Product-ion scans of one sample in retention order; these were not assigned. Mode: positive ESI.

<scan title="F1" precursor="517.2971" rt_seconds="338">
<data>
<pt mz="517.298" intensity="999"/>
<pt mz="363.169" intensity="30"/>
<pt mz="184.073" intensity="29"/>
<pt mz="199.169" intensity="26"/>
<pt mz="459.292" intensity="22"/>
<pt mz="104.106" intensity="18"/>
<pt mz="177.111" intensity="12"/>
<pt mz="515.315" intensity="11"/>
<pt mz="514.273" intensity="10"/>
<pt mz="200.171" intensity="9"/>
<pt mz="375.266" intensity="9"/>
<pt mz="385.196" intensity="9"/>
<pt mz="293.180" intensity="9"/>
<pt mz="341.942" intensity="9"/>
<pt mz="370.279" intensity="9"/>
<pt mz="338.155" intensity="8"/>
<pt mz="514.084" intensity="8"/>
<pt mz="515.271" intensity="8"/>
</data>
</scan>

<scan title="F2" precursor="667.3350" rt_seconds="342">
<data>
<pt mz="667.329" intensity="999"/>
<pt mz="199.170" intensity="210"/>
<pt mz="166.091" intensity="200"/>
<pt mz="609.304" intensity="191"/>
<pt mz="227.176" intensity="181"/>
<pt mz="664.331" intensity="167"/>
<pt mz="133.088" intensity="160"/>
<pt mz="427.257" intensity="151"/>
<pt mz="607.309" intensity="148"/>
<pt mz="107.089" intensity="139"/>
<pt mz="587.305" intensity="139"/>
<pt mz="665.370" intensity="134"/>
<pt mz="327.197" intensity="127"/>
<pt mz="550.261" intensity="127"/>
<pt mz="664.412" intensity="127"/>
<pt mz="171.119" intensity="122"/>
<pt mz="293.190" intensity="120"/>
<pt mz="489.238" intensity="120"/>
</data>
</scan>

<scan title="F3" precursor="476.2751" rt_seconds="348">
<data>
<pt mz="476.278" intensity="999"/>
<pt mz="433.232" intensity="734"/>
<pt mz="313.275" intensity="379"/>
<pt mz="434.233" intensity="243"/>
<pt mz="165.092" intensity="155"/>
<pt mz="353.271" intensity="129"/>
<pt mz="120.968" intensity="121"/>
<pt mz="449.167" intensity="116"/>
<pt mz="194.995" intensity="95"/>
<pt mz="149.094" intensity="93"/>
<pt mz="355.708" intensity="80"/>
<pt mz="113.100" intensity="75"/>
<pt mz="166.095" intensity="75"/>
<pt mz="198.078" intensity="75"/>
<pt mz="288.981" intensity="75"/>
<pt mz="473.290" intensity="75"/>
<pt mz="474.271" intensity="75"/>
<pt mz="321.249" intensity="73"/>
</data>
</scan>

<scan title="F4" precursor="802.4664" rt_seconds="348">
<data>
<pt mz="476.273" intensity="999"/>
<pt mz="433.233" intensity="598"/>
<pt mz="313.273" intensity="207"/>
<pt mz="477.282" intensity="201"/>
<pt mz="434.233" intensity="143"/>
<pt mz="798.538" intensity="141"/>
<pt mz="800.474" intensity="139"/>
<pt mz="133.085" intensity="135"/>
<pt mz="129.074" intensity="98"/>
<pt mz="523.847" intensity="94"/>
<pt mz="245.084" intensity="90"/>
<pt mz="117.074" intensity="88"/>
<pt mz="454.296" intensity="88"/>
<pt mz="164.008" intensity="86"/>
<pt mz="701.307" intensity="82"/>
<pt mz="772.058" intensity="80"/>
<pt mz="800.379" intensity="80"/>
<pt mz="537.093" intensity="78"/>
</data>
</scan>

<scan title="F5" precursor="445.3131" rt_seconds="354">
<data>
<pt mz="445.313" intensity="999"/>
<pt mz="443.351" intensity="155"/>
<pt mz="443.301" intensity="15"/>
<pt mz="203.179" intensity="13"/>
<pt mz="147.114" intensity="11"/>
<pt mz="95.083" intensity="10"/>
<pt mz="119.086" intensity="10"/>
<pt mz="133.101" intensity="10"/>
<pt mz="189.164" intensity="9"/>
<pt mz="177.164" intensity="9"/>
<pt mz="249.182" intensity="8"/>
<pt mz="203.144" intensity="8"/>
<pt mz="82.073" intensity="7"/>
<pt mz="121.100" intensity="7"/>
<pt mz="135.115" intensity="7"/>
<pt mz="443.253" intensity="7"/>
<pt mz="149.130" intensity="7"/>
<pt mz="259.201" intensity="7"/>
</data>
</scan>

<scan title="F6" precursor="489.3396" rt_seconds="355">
<data>
<pt mz="489.342" intensity="999"/>
<pt mz="89.058" intensity="28"/>
<pt mz="119.085" intensity="28"/>
<pt mz="147.119" intensity="22"/>
<pt mz="456.016" intensity="20"/>
<pt mz="259.001" intensity="19"/>
<pt mz="487.326" intensity="18"/>
<pt mz="443.831" intensity="17"/>
<pt mz="105.065" intensity="17"/>
<pt mz="405.148" intensity="16"/>
<pt mz="284.000" intensity="15"/>
<pt mz="486.299" intensity="15"/>
<pt mz="109.065" intensity="14"/>
<pt mz="297.243" intensity="14"/>
<pt mz="395.746" intensity="14"/>
<pt mz="481.301" intensity="14"/>
<pt mz="189.161" intensity="14"/>
<pt mz="266.283" intensity="14"/>
</data>
</scan>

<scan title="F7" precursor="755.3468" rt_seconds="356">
<data>
<pt mz="755.346" intensity="999"/>
<pt mz="753.372" intensity="299"/>
<pt mz="695.328" intensity="220"/>
<pt mz="753.493" intensity="200"/>
<pt mz="635.302" intensity="191"/>
<pt mz="253.195" intensity="157"/>
<pt mz="751.372" intensity="121"/>
<pt mz="752.400" intensity="121"/>
<pt mz="696.331" intensity="112"/>
<pt mz="575.294" intensity="96"/>
<pt mz="297.242" intensity="93"/>
<pt mz="455.242" intensity="88"/>
<pt mz="694.349" intensity="85"/>
<pt mz="133.087" intensity="75"/>
<pt mz="171.112" intensity="71"/>
<pt mz="339.216" intensity="68"/>
<pt mz="313.222" intensity="67"/>
<pt mz="317.159" intensity="67"/>
</data>
</scan>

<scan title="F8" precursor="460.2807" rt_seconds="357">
<data>
<pt mz="460.276" intensity="999"/>
<pt mz="417.241" intensity="912"/>
<pt mz="433.191" intensity="276"/>
<pt mz="418.236" intensity="217"/>
<pt mz="434.198" intensity="217"/>
<pt mz="419.250" intensity="186"/>
<pt mz="415.177" intensity="163"/>
<pt mz="441.295" intensity="138"/>
<pt mz="451.197" intensity="135"/>
<pt mz="265.214" intensity="129"/>
<pt mz="176.994" intensity="124"/>
<pt mz="165.055" intensity="115"/>
<pt mz="364.984" intensity="115"/>
<pt mz="172.954" intensity="110"/>
<pt mz="416.183" intensity="107"/>
<pt mz="352.118" intensity="104"/>
<pt mz="380.979" intensity="104"/>
<pt mz="441.235" intensity="104"/>
</data>
</scan>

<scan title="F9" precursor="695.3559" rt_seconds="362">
<data>
<pt mz="695.358" intensity="999"/>
<pt mz="637.315" intensity="220"/>
<pt mz="693.390" intensity="151"/>
<pt mz="635.339" intensity="149"/>
<pt mz="515.302" intensity="142"/>
<pt mz="133.086" intensity="116"/>
<pt mz="145.098" intensity="112"/>
<pt mz="575.314" intensity="110"/>
<pt mz="693.465" intensity="106"/>
<pt mz="157.101" intensity="94"/>
<pt mz="227.192" intensity="85"/>
<pt mz="172.123" intensity="83"/>
<pt mz="615.338" intensity="82"/>
<pt mz="636.341" intensity="78"/>
<pt mz="456.302" intensity="77"/>
<pt mz="693.346" intensity="77"/>
<pt mz="89.061" intensity="72"/>
<pt mz="457.246" intensity="72"/>
</data>
</scan>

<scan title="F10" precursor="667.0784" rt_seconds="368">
<data>
<pt mz="667.075" intensity="999"/>
<pt mz="665.427" intensity="566"/>
<pt mz="133.086" intensity="553"/>
<pt mz="177.112" intensity="512"/>
<pt mz="89.059" intensity="451"/>
<pt mz="247.206" intensity="339"/>
<pt mz="166.091" intensity="284"/>
<pt mz="291.233" intensity="270"/>
<pt mz="660.093" intensity="258"/>
<pt mz="188.104" intensity="220"/>
<pt mz="102.069" intensity="197"/>
<pt mz="659.744" intensity="193"/>
<pt mz="664.109" intensity="187"/>
<pt mz="210.116" intensity="173"/>
<pt mz="661.744" intensity="166"/>
<pt mz="232.128" intensity="163"/>
<pt mz="363.183" intensity="157"/>
<pt mz="90.064" intensity="155"/>
</data>
</scan>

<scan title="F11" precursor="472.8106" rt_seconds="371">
<data>
<pt mz="227.200" intensity="999"/>
<pt mz="228.203" intensity="226"/>
<pt mz="89.060" intensity="140"/>
<pt mz="133.085" intensity="126"/>
<pt mz="177.113" intensity="72"/>
<pt mz="183.174" intensity="40"/>
<pt mz="464.293" intensity="37"/>
<pt mz="279.189" intensity="32"/>
</data>
</scan>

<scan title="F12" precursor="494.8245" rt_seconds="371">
<data>
<pt mz="227.200" intensity="999"/>
<pt mz="133.086" intensity="133"/>
<pt mz="228.205" intensity="129"/>
<pt mz="89.059" intensity="122"/>
<pt mz="177.110" intensity="70"/>
<pt mz="183.174" intensity="33"/>
</data>
</scan>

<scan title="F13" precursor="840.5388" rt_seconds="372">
<data>
<pt mz="840.539" intensity="999"/>
<pt mz="837.506" intensity="58"/>
<pt mz="838.005" intensity="56"/>
<pt mz="227.200" intensity="54"/>
<pt mz="228.203" intensity="40"/>
<pt mz="836.586" intensity="33"/>
<pt mz="838.512" intensity="29"/>
<pt mz="639.355" intensity="27"/>
<pt mz="640.364" intensity="15"/>
<pt mz="229.206" intensity="14"/>
<pt mz="89.060" intensity="13"/>
</data>
</scan>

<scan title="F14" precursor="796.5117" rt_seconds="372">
<data>
<pt mz="796.512" intensity="999"/>
<pt mz="793.476" intensity="87"/>
<pt mz="793.982" intensity="69"/>
<pt mz="227.200" intensity="44"/>
<pt mz="794.482" intensity="35"/>
<pt mz="228.204" intensity="27"/>
<pt mz="595.330" intensity="25"/>
<pt mz="792.562" intensity="25"/>
<pt mz="133.085" intensity="23"/>
<pt mz="794.983" intensity="18"/>
<pt mz="793.558" intensity="15"/>
<pt mz="89.059" intensity="14"/>
</data>
</scan>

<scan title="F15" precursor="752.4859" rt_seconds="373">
<data>
<pt mz="752.486" intensity="999"/>
<pt mz="749.451" intensity="60"/>
<pt mz="749.953" intensity="47"/>
<pt mz="551.305" intensity="35"/>
<pt mz="750.455" intensity="27"/>
<pt mz="227.200" intensity="22"/>
<pt mz="228.203" intensity="20"/>
<pt mz="133.085" intensity="20"/>
<pt mz="89.059" intensity="14"/>
</data>
</scan>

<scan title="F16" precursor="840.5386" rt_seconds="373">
<data>
<pt mz="840.539" intensity="999"/>
<pt mz="227.201" intensity="44"/>
<pt mz="228.204" intensity="33"/>
<pt mz="837.501" intensity="33"/>
<pt mz="639.361" intensity="31"/>
<pt mz="836.587" intensity="30"/>
<pt mz="837.584" intensity="24"/>
<pt mz="838.001" intensity="23"/>
<pt mz="838.514" intensity="16"/>
</data>
</scan>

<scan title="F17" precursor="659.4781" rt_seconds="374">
<data>
<pt mz="227.200" intensity="999"/>
<pt mz="659.478" intensity="233"/>
<pt mz="228.204" intensity="152"/>
<pt mz="641.448" intensity="143"/>
<pt mz="133.085" intensity="58"/>
<pt mz="89.060" intensity="57"/>
<pt mz="642.452" intensity="48"/>
<pt mz="177.112" intensity="31"/>
</data>
</scan>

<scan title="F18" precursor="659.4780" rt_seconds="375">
<data>
<pt mz="227.200" intensity="999"/>
<pt mz="659.478" intensity="148"/>
<pt mz="228.203" intensity="144"/>
<pt mz="641.447" intensity="92"/>
<pt mz="133.085" intensity="61"/>
<pt mz="89.059" intensity="56"/>
<pt mz="642.449" intensity="30"/>
</data>
</scan>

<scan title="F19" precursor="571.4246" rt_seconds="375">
<data>
<pt mz="227.200" intensity="999"/>
<pt mz="553.394" intensity="139"/>
<pt mz="228.204" intensity="135"/>
<pt mz="571.425" intensity="98"/>
<pt mz="554.397" intensity="49"/>
<pt mz="133.085" intensity="43"/>
<pt mz="89.059" intensity="32"/>
</data>
</scan>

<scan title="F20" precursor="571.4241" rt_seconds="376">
<data>
<pt mz="227.200" intensity="999"/>
<pt mz="553.395" intensity="195"/>
<pt mz="228.203" intensity="157"/>
<pt mz="571.425" intensity="115"/>
<pt mz="554.399" intensity="58"/>
<pt mz="133.085" intensity="50"/>
<pt mz="89.059" intensity="35"/>
</data>
</scan>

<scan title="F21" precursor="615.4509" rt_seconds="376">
<data>
<pt mz="227.200" intensity="999"/>
<pt mz="228.203" intensity="164"/>
<pt mz="615.451" intensity="121"/>
<pt mz="597.421" intensity="110"/>
<pt mz="133.086" intensity="51"/>
<pt mz="89.059" intensity="40"/>
<pt mz="598.425" intensity="38"/>
</data>
</scan>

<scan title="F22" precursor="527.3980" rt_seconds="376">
<data>
<pt mz="227.200" intensity="999"/>
<pt mz="509.369" intensity="175"/>
<pt mz="228.203" intensity="163"/>
<pt mz="527.400" intensity="64"/>
<pt mz="510.371" intensity="48"/>
<pt mz="89.059" intensity="34"/>
<pt mz="133.086" intensity="33"/>
</data>
</scan>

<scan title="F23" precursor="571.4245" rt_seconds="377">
<data>
<pt mz="227.200" intensity="999"/>
<pt mz="228.203" intensity="145"/>
<pt mz="553.395" intensity="121"/>
<pt mz="571.424" intensity="90"/>
<pt mz="554.397" intensity="40"/>
<pt mz="89.059" intensity="37"/>
<pt mz="133.085" intensity="35"/>
</data>
</scan>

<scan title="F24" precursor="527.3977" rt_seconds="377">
<data>
<pt mz="227.200" intensity="999"/>
<pt mz="228.203" intensity="152"/>
<pt mz="509.368" intensity="148"/>
<pt mz="527.397" intensity="45"/>
<pt mz="510.372" intensity="41"/>
<pt mz="133.085" intensity="33"/>
</data>
</scan>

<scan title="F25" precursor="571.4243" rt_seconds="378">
<data>
<pt mz="227.200" intensity="999"/>
<pt mz="228.204" intensity="160"/>
<pt mz="553.395" intensity="139"/>
<pt mz="571.424" intensity="86"/>
<pt mz="554.398" intensity="43"/>
<pt mz="133.085" intensity="40"/>
<pt mz="89.059" intensity="32"/>
</data>
</scan>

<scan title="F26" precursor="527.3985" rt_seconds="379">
<data>
<pt mz="227.200" intensity="999"/>
<pt mz="228.203" intensity="151"/>
<pt mz="509.368" intensity="150"/>
<pt mz="527.398" intensity="45"/>
<pt mz="510.373" intensity="44"/>
<pt mz="133.085" intensity="34"/>
</data>
</scan>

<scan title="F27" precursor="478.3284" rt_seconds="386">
<data>
<pt mz="478.334" intensity="999"/>
<pt mz="306.315" intensity="455"/>
<pt mz="165.090" intensity="430"/>
<pt mz="227.201" intensity="151"/>
<pt mz="324.327" intensity="140"/>
<pt mz="441.343" intensity="124"/>
<pt mz="460.328" intensity="93"/>
<pt mz="173.021" intensity="92"/>
<pt mz="325.332" intensity="89"/>
<pt mz="166.094" intensity="88"/>
<pt mz="307.324" intensity="87"/>
<pt mz="363.174" intensity="77"/>
<pt mz="137.098" intensity="62"/>
<pt mz="142.027" intensity="57"/>
<pt mz="339.224" intensity="55"/>
<pt mz="435.281" intensity="55"/>
<pt mz="421.265" intensity="54"/>
<pt mz="345.236" intensity="52"/>
</data>
</scan>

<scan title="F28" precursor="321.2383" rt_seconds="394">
<data>
<pt mz="321.236" intensity="999"/>
<pt mz="289.172" intensity="87"/>
<pt mz="189.162" intensity="84"/>
<pt mz="121.107" intensity="75"/>
<pt mz="228.232" intensity="73"/>
<pt mz="105.070" intensity="59"/>
<pt mz="285.264" intensity="47"/>
</data>
</scan>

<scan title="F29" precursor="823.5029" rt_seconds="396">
<data>
<pt mz="823.510" intensity="999"/>
<pt mz="227.199" intensity="218"/>
<pt mz="820.551" intensity="199"/>
<pt mz="821.511" intensity="191"/>
<pt mz="763.396" intensity="154"/>
<pt mz="463.284" intensity="134"/>
<pt mz="523.299" intensity="124"/>
<pt mz="133.092" intensity="113"/>
<pt mz="89.061" intensity="104"/>
<pt mz="703.360" intensity="104"/>
<pt mz="381.285" intensity="102"/>
<pt mz="703.394" intensity="98"/>
<pt mz="819.478" intensity="84"/>
<pt mz="583.326" intensity="80"/>
<pt mz="584.320" intensity="71"/>
<pt mz="819.555" intensity="67"/>
<pt mz="145.098" intensity="62"/>
<pt mz="705.413" intensity="58"/>
</data>
</scan>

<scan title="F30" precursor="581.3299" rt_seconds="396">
<data>
<pt mz="581.332" intensity="999"/>
<pt mz="241.215" intensity="360"/>
<pt mz="89.059" intensity="253"/>
<pt mz="461.289" intensity="162"/>
<pt mz="133.089" intensity="154"/>
<pt mz="522.310" intensity="151"/>
<pt mz="401.260" intensity="147"/>
<pt mz="175.147" intensity="143"/>
<pt mz="579.351" intensity="143"/>
<pt mz="521.316" intensity="136"/>
<pt mz="209.119" intensity="132"/>
<pt mz="578.347" intensity="130"/>
<pt mz="325.275" intensity="121"/>
<pt mz="462.295" intensity="119"/>
<pt mz="227.201" intensity="108"/>
<pt mz="121.064" intensity="99"/>
<pt mz="579.385" intensity="99"/>
<pt mz="555.395" intensity="97"/>
</data>
</scan>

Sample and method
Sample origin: Homo sapiens
Instrument: maXis impact HD
Preparation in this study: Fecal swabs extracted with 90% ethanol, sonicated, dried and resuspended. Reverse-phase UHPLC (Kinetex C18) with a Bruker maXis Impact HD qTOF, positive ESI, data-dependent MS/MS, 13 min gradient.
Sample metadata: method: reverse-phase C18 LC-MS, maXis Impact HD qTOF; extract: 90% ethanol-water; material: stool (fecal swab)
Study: American Gut Phase 1 - Metabolomics
